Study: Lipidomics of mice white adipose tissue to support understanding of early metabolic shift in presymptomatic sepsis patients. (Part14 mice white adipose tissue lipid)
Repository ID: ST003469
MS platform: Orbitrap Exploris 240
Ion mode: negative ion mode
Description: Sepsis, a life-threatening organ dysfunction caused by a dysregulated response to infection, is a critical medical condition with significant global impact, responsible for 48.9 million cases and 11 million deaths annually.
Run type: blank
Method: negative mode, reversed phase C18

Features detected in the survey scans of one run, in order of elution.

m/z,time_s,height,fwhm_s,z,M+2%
566.775,605,2.2e4,11,-,-
693.790,605,2.8e4,17,-,-
544.184,605,2.2e4,33,-,-
506.132,606,2.4e4,13,-,-
432.857,606,2.3e4,12,-,-
631.818,607,2.9e4,34,-,-
525.866,607,2.8e4,6,-,-
660.824,608,2.4e4,12,-,-
229.882,608,2.3e4,9,-,-
201.822,608,2.3e4,19,-,-
443.831,608,2.2e4,67,-,-
367.907,609,3.1e4,11,-,-
309.895,609,3.1e4,74,-,-
988.047,609,3.0e4,8,-,-
628.806,609,2.5e4,24,-,-
462.879,609,2.5e4,8,-,-
293.884,609,2.2e4,22,-,-
588.820,610,2.8e4,63,-,-
634.760,610,2.8e4,46,-,-
379.156,610,2.4e4,16,-,-
504.803,610,2.4e4,5,-,-
309.870,610,2.3e4,16,-,-
439.888,611,3.7e4,33,-,-
304.903,611,2.5e4,11,-,-
514.833,611,2.3e4,18,-,-
393.172,611,2.5e4,39,-,-
635.759,611,2.3e4,9,-,-
227.932,611,2.3e4,5,-,-
491.830,611,2.2e4,38,-,-
213.870,612,3.4e4,29,-,-
411.881,612,2.5e4,26,-,-
281.854,612,2.3e4,9,-,-
556.815,612,2.2e4,4,-,-
299.919,613,2.9e4,8,-,-
565.281,613,2.6e4,11,-,-
436.877,613,2.3e4,3,-,-
304.940,614,2.3e4,44,-,-
236.759,614,2.3e4,30,-,-
316.887,615,4.5e4,45,-,-
236.929,615,2.3e4,13,-,-
